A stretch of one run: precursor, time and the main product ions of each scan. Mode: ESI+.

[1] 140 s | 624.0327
477.9902:7 540.0050:12 558.0172:5 622.0297:100

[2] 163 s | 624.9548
393.9718:4 477.9934:7 540.0093:15 541.0148:5 558.0162:6 622.0319:100 623.0339:32

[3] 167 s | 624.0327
455.9870:4 477.9883:7 540.0048:15 558.0180:5 622.0298:100

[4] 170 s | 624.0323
393.9698:4 415.9728:4 477.9883:7 540.0056:16 622.0290:100

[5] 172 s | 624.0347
393.9688:5 475.9913:5 477.9878:6 540.0062:15 558.0167:5 622.0287:100

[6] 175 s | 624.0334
415.9715:5 455.9870:4 475.9937:5 477.9879:7 540.0055:15 558.0154:5 622.0291:100

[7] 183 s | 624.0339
393.9701:5 475.9930:4 477.9884:6 540.0064:15 558.0156:5 622.0305:100

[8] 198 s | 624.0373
477.9855:6 540.0056:12 558.0144:5 622.0287:100

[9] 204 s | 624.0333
393.9688:6 477.9889:6 540.0055:15 558.0174:7 622.0294:100

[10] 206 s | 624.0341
477.9877:9 540.0068:16 622.0286:100

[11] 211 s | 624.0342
477.9898:5 540.0062:13 622.0297:100

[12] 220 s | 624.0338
415.9724:4 475.9925:5 477.9875:7 540.0054:13 558.0170:5 622.0285:100

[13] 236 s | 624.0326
477.9880:7 540.0052:16 558.0167:5 622.0287:100

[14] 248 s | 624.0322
393.9686:5 455.9855:4 475.9931:5 477.9875:6 540.0062:14 558.0167:5 622.0293:100

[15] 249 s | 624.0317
393.9718:5 475.9928:5 477.9888:6 540.0051:18 558.0162:6 622.0294:100

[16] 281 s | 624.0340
475.9910:5 477.9878:7 540.0050:15 558.0134:5 622.0289:100

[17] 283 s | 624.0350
477.9874:5 540.0061:13 558.0164:5 622.0287:100

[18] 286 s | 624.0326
393.9681:5 455.9868:6 477.9893:9 540.0064:16 558.0146:5 622.0288:100

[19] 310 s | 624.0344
393.9703:4 413.9764:4 477.9865:6 540.0052:16 558.0151:5 622.0295:100

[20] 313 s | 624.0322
455.9917:6 477.9877:5 540.0068:15 558.0144:5 622.0283:100

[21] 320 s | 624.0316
413.9759:4 477.9887:5 540.0060:14 558.0161:6 622.0294:100

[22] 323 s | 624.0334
393.9707:4 477.9912:5 540.0058:16 558.0172:5 622.0288:100

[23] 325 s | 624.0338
477.9867:6 540.0051:14 558.0157:4 622.0291:100

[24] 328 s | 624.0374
393.9711:4 455.9888:5 475.9961:5 477.9902:7 540.0049:16 558.0192:4 622.0296:100

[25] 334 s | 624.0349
393.9708:5 475.9928:5 477.9881:8 540.0062:16 622.0296:100

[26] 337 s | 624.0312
455.9862:4 475.9923:5 477.9918:6 540.0063:11 622.0302:100 624.0331:4

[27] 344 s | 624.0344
413.9762:5 455.9864:6 475.9930:5 477.9893:8 540.0070:15 558.0164:6 622.0299:100

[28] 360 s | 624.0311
393.9693:5 455.9858:4 475.9928:4 477.9882:8 540.0056:18 558.0148:5 622.0287:100 624.0326:5

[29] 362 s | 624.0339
477.9886:6 540.0040:12 558.0156:5 622.0286:100

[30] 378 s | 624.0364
393.9671:4 477.9895:5 540.0067:19 558.0176:4 622.0300:100

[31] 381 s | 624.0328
393.9702:6 477.9886:5 540.0065:15 622.0289:100 624.0332:5

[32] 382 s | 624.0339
413.9751:4 477.9880:7 540.0048:14 558.0201:5 622.0291:100

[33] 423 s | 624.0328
455.9853:4 477.9875:8 540.0045:13 558.0161:6 622.0289:100

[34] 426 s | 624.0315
475.9935:5 477.9886:7 540.0049:15 622.0286:100

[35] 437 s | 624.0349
477.9858:6 540.0060:11 558.0161:4 622.0289:100

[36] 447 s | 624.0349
393.9691:6 413.9806:5 415.9735:4 477.9892:6 540.0054:14 558.0156:6 622.0298:100

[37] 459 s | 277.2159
97.9921:6 121.0285:14 121.0528:7 149.0239:100 150.0263:9 157.0679:7 199.1131:6 207.1042:6 211.0966:6 234.1250:9

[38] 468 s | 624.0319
393.9704:7 477.9896:4 540.0059:14 558.0164:5 622.0300:100 624.0269:4

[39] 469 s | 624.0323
393.9681:5 477.9876:7 540.0067:12 558.0178:4 622.0302:100

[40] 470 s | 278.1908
141.0186:9 141.0564:9 144.0848:8 149.0236:100 150.0268:20 161.1371:9 187.1288:8 197.0903:10 200.1477:11 249.1480:9

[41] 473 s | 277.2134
121.0297:18 130.0654:9 149.0235:100 150.0241:18 170.0013:9 175.1163:9 206.0956:8 211.9812:13 234.1294:10 251.1128:9

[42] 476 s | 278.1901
144.0923:9 149.0229:100 150.0261:14 151.9297:9 183.9151:12 185.9234:9 191.0861:13 234.1294:13 247.1252:9 264.1772:11

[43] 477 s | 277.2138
106.0844:9 121.0313:15 128.9818:9 133.0016:9 149.0228:100 172.1096:11 188.9659:11 205.1037:14 211.9836:13 243.1138:9

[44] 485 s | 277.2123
121.0317:12 149.0237:100 150.0321:10 170.9590:22 182.9943:9 185.1247:9 186.1261:12 188.1362:9 234.1227:12 249.1619:11

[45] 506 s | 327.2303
103.0780:13 169.9002:12 173.8980:14 186.2248:11 187.1114:14 209.0494:13 243.0302:12 249.0508:11 267.1644:12 327.2297:100

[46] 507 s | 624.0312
393.9755:4 455.9900:5 477.9884:5 540.0060:14 558.0170:6 622.0296:100

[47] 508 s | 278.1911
121.0312:17 148.8478:11 149.0238:100 149.0450:17 150.0273:17 185.9424:11 186.1295:16 203.1612:11 234.1290:14 262.1651:12

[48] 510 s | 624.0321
393.9695:6 477.9885:8 540.0060:17 558.0163:6 622.0292:100

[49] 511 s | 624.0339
393.9712:6 413.9740:4 477.9897:5 540.0062:14 558.0181:5 622.0289:100

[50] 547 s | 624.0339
393.9720:4 413.9802:5 477.9917:4 540.0049:13 558.0179:5 622.0297:100

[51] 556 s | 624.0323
393.9713:6 455.9866:5 475.9934:4 477.9871:8 540.0053:17 558.0182:7 622.0285:100

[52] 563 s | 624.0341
393.9712:5 455.9866:4 477.9866:6 540.0062:17 558.0179:5 622.0299:100

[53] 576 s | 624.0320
393.9702:5 475.9929:4 477.9865:9 540.0050:22 558.0125:5 622.0294:100 624.0290:4

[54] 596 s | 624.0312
393.9724:4 475.9919:5 477.9902:9 540.0038:13 558.0156:5 622.0292:100

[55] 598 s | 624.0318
475.9897:4 477.9883:10 540.0038:12 558.0161:5 622.0297:100

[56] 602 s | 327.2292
95.1015:11 103.0900:12 142.9821:11 175.1505:11 211.1109:10 220.8763:11 236.8659:10 242.9650:11 262.9089:14 327.2294:100

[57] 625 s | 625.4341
290.9289:8 393.9734:6 413.9751:8 455.9871:8 475.9950:5 540.0028:24 541.0067:10 558.0210:6 622.0276:100 623.0308:48

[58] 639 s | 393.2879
149.0195:100 150.0243:23 181.0474:25 184.9857:22 185.0083:18 187.0234:21 189.0002:27 243.1242:18 313.1635:21 346.1864:26

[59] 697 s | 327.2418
95.0920:13 109.1057:21 163.1198:14 223.1593:14 256.2738:38 267.2826:13 285.2886:37 286.2914:26 309.1465:13 327.2433:100

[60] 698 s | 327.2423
81.0019:13 107.0904:13 144.1526:13 153.1503:13 186.2346:13 205.0437:13 285.2914:48 286.2875:25 325.2228:17 327.2410:100

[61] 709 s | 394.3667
119.0877:11 134.1031:30 136.0476:5 147.1263:6 175.0005:13 275.1251:5 313.1810:7 322.2614:6 367.2233:5 394.3657:100

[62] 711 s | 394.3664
115.9673:7 125.9987:5 134.1037:18 135.1120:5 174.9967:12 184.9935:5 283.1787:7 303.2449:7 379.2080:5 394.3662:100

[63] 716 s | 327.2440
117.9648:14 121.1079:12 165.0692:12 220.8775:21 232.8751:12 238.8882:17 284.3082:22 285.2911:14 325.2296:15 327.2465:100

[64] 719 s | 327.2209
115.9648:15 122.0994:21 140.1687:14 165.1083:14 194.8666:16 233.8937:13 235.8910:12 284.2886:15 286.2868:12 327.2228:100

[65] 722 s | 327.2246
102.0902:12 115.9609:18 116.0799:11 194.8700:15 210.8812:12 215.8858:21 216.8969:13 238.8741:12 325.2076:24 327.2256:100

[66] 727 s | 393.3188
113.0030:6 149.0316:100 150.0338:20 159.0093:6 167.0428:6 173.0201:6 174.9978:8 189.0154:8 199.0100:7 393.3225:11

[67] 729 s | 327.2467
115.9677:12 117.9675:9 215.9021:9 220.8813:12 230.8841:9 232.8818:10 235.9131:14 256.2787:12 263.9052:10 327.2455:100

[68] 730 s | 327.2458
116.9800:13 118.9706:12 148.0937:10 165.1186:12 233.9069:20 256.2759:14 261.9091:21 264.9052:10 285.2964:15 327.2465:100

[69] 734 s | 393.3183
121.0346:7 143.0078:6 149.0316:100 150.0344:25 167.0452:6 171.0060:7 199.0087:6 199.0379:6 303.2420:9 393.3144:7

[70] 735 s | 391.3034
121.0332:6 134.1047:10 140.0742:6 143.9710:6 149.0323:100 167.0436:12 180.0023:6 284.2346:7 345.3269:6 391.3044:7

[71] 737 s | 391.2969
116.9953:8 149.0285:100 149.0523:12 150.0298:7 151.0413:7 167.0414:12 223.7710:7 350.2765:7 361.2881:8 368.8956:8

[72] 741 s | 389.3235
121.0683:10 149.0178:100 150.0200:16 167.0266:10 184.8831:18 193.0746:9 201.1222:10 205.0482:11 270.7866:9 389.3263:15

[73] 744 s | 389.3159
120.0729:10 129.0584:12 149.0158:100 150.0196:18 170.9809:11 173.0848:11 184.8729:10 275.2348:12 387.1700:15 389.3146:20

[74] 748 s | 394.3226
123.0727:10 134.0880:24 149.0142:12 150.0468:6 170.9842:18 174.9809:8 267.0741:6 323.2392:24 349.2193:7 394.3231:100

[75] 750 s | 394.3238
134.0890:21 135.0912:4 149.0162:5 150.0183:5 174.9809:3 199.0184:3 313.1529:3 322.2389:7 323.2427:4 394.3246:100

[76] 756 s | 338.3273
98.0570:8 143.9644:7 145.0923:7 149.1256:16 149.1523:9 173.1002:10 211.0014:8 279.2497:8 336.1765:8 338.3284:100

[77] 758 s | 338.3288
126.0868:11 132.9026:10 143.0504:11 203.1449:10 203.1704:11 213.1061:15 273.0209:10 284.2862:23 298.2950:10 338.3303:100

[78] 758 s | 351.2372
109.0613:73 142.9838:50 151.1010:50 183.1056:51 204.8739:53 217.0853:49 243.1262:49 284.2808:100 329.2631:56 349.1691:97

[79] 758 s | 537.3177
318.7820:15 337.1861:18 363.7821:16 383.1892:13 426.7794:29 449.2712:31 453.7766:13 471.7767:18 535.3052:17 537.3182:100

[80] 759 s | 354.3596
102.0878:5 135.1110:7 213.1066:5 274.0636:6 284.2856:43 285.1779:5 285.2842:6 286.2901:5 352.3506:14 354.3589:100

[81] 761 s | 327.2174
149.1409:8 192.8707:11 194.8628:9 217.8831:14 230.8591:8 243.8783:10 256.2589:11 261.8854:8 325.2031:22 327.2186:100

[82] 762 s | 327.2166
107.0508:7 210.8749:7 215.8821:9 230.8531:10 238.9169:8 240.8677:9 243.8745:10 261.8824:7 325.2050:11 327.2168:100

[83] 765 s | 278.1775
147.0735:9 147.1097:8 149.0155:100 156.8938:8 171.0914:13 206.1004:9 219.0915:12 234.1134:24 235.1195:18 278.1800:23

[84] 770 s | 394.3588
134.1007:17 135.1031:3 176.9976:1 282.2316:2 322.2636:5 323.2696:6 323.3183:1 324.2742:1 392.2899:1 394.3595:100

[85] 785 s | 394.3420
134.0946:17 135.0981:1 322.2478:5 323.2551:4 324.2614:1 394.3421:100

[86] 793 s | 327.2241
186.2145:10 200.0810:11 215.8863:16 222.8540:10 230.8673:10 233.8994:12 240.8721:10 263.8900:18 325.2083:20 327.2235:100

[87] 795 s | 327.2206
115.9615:11 174.9828:10 210.8799:13 215.8838:16 230.8599:11 243.8760:11 245.8689:10 256.8810:13 325.2032:10 327.2213:100

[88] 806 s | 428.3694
133.0650:18 170.9909:15 171.0273:15 195.0588:15 203.0096:15 253.0149:16 265.1267:17 317.1806:18 414.3345:15 428.3675:100

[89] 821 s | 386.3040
147.0719:14 157.1036:14 170.0482:12 184.9837:11 205.1850:12 259.0388:11 344.1520:12 383.4125:11 384.4109:11 386.3089:100

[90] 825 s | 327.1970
186.2014:13 194.8493:11 210.8638:12 215.8684:15 233.8763:10 234.8770:18 243.8614:16 263.8687:12 325.1812:11 327.1971:100

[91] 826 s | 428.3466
158.9785:10 165.0810:14 185.0036:13 188.0112:11 190.9772:11 198.9895:11 201.0022:10 315.0912:12 315.1547:16 428.3431:100

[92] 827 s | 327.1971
116.9625:12 186.2014:11 187.2094:10 215.8672:12 216.8679:9 221.8483:9 230.8443:8 261.8671:8 325.1772:10 327.1980:100

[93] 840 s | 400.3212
171.9775:11 172.1175:27 233.0585:11 262.9992:11 284.2397:18 286.1648:13 340.1562:11 353.1581:12 380.3608:11 400.3202:100

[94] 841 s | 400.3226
99.0789:11 111.1105:11 172.1149:13 193.0983:16 284.2361:15 328.9489:11 343.1917:11 397.9306:11 398.1978:14 400.3229:100

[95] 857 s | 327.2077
115.9574:12 158.9537:12 202.8522:11 215.8754:23 217.8688:11 220.8534:20 233.8845:24 243.8688:27 325.1905:19 327.2083:100

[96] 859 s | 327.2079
115.9558:11 192.8621:15 210.8692:19 215.8757:16 220.8503:16 233.8858:17 236.8845:12 238.8609:14 263.8742:17 327.2079:100

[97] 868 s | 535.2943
297.0699:13 318.7781:16 336.7851:14 370.9352:12 381.7722:18 408.7691:14 426.7723:12 473.0864:12 489.7808:18 535.2946:100

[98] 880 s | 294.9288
115.9602:100 117.9559:84 119.9509:39 133.9696:25 158.9564:23 187.9560:16 191.0754:17 193.1665:16 229.9518:35 230.9540:19

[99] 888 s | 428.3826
136.1080:12 170.9991:11 185.0088:10 189.0006:12 213.1464:11 215.0981:11 261.0782:11 325.2119:10 368.3359:11 428.3822:100

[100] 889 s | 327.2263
115.9656:12 158.9650:15 202.8691:13 215.8885:23 217.8804:10 220.8646:11 240.8702:11 243.8805:15 325.2101:20 327.2253:100

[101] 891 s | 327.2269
115.9640:19 192.8727:18 210.8836:14 215.8873:14 222.8631:15 230.8665:14 235.8919:15 243.8845:14 325.2102:21 327.2262:100

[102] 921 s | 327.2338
117.9609:15 215.8900:22 225.1301:15 233.9051:35 243.8875:42 244.8851:16 245.8798:17 261.8953:17 263.8998:17 327.2328:100

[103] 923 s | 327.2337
186.2252:14 215.8932:26 217.8872:16 233.9001:17 238.8795:15 245.8811:13 246.9089:14 261.9000:19 325.2180:33 327.2341:100

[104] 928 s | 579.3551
184.8914:13 226.1325:12 247.1996:11 345.0160:10 373.1208:10 373.2261:11 494.2735:11 575.4071:10 576.3869:12 579.3553:100

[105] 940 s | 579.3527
159.9742:10 327.2278:15 343.2250:11 373.2336:13 425.1371:9 434.4667:9 478.3377:11 536.1870:9 576.4106:9 579.3519:100

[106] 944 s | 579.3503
276.1218:14 277.1202:15 283.0649:14 286.3316:14 292.0883:16 328.2363:16 410.2561:15 468.3815:14 550.4608:14 579.3553:100

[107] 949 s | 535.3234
233.0820:17 237.1570:16 255.0500:16 318.7981:19 357.1393:16 379.7896:17 426.7922:15 428.8405:19 467.1168:15 535.3231:100

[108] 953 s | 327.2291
194.8706:16 210.8876:13 212.8793:13 215.8887:16 220.8681:22 230.8706:14 233.9004:16 238.8778:21 325.2170:24 327.2284:100

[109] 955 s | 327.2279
117.9604:12 210.8862:18 215.8892:17 217.8822:13 220.8671:20 228.8909:13 233.8980:14 261.8935:14 325.2113:25 327.2277:100

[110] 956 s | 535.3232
158.9627:14 219.0951:15 229.0353:14 252.9392:15 254.8840:16 280.8770:19 336.8091:16 382.8039:15 408.7861:22 535.3221:100

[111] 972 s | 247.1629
107.0596:8 124.0853:100 125.0871:10 148.0846:39 149.0878:6 165.1115:26 189.1108:12 206.1372:4

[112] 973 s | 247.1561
107.0543:8 124.0815:100 125.0839:6 148.0802:36 149.0825:5 165.1056:15 189.1041:4

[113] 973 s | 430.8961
46.0738:7 140.9559:6 158.9575:100 158.9927:7 159.1205:7 182.8867:9 184.8823:12 226.9407:40 246.0130:7 334.8506:6

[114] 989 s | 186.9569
97.9696:23 98.9599:49 114.9701:19 116.9722:100 118.9410:20 118.9679:63 126.9673:20 128.9621:33 145.9264:19 148.0877:21

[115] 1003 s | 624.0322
393.9698:4 475.9933:4 477.9898:6 540.0049:15 558.0176:4 622.0292:100

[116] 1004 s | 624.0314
477.9877:6 540.0053:15 558.0177:5 622.0287:100

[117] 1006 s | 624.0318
455.9872:4 477.9889:6 540.0056:13 622.0290:100

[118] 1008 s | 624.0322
393.9711:5 477.9877:5 540.0057:15 558.0164:5 622.0285:100

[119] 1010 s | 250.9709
53.9694:7 113.9624:17 115.9599:100 117.9617:15 133.9688:26 134.9705:12 152.9482:9 165.0316:11 177.9165:8 211.0156:7

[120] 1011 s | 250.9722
97.9912:12 113.9668:16 115.9594:100 117.9586:16 131.9732:13 133.9710:22 138.9560:13 140.9265:12 156.8890:19 183.0005:13

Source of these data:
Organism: Homo sapiens
Mass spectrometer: maXis
Sample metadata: a blank or control run
Sample: clinical group: inflammatory bowel disease; method: C18 LC-MS/MS, positive mode, maXis; material: stool
Dataset: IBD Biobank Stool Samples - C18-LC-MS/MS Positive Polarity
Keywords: Human, IBD, Stool
Accession: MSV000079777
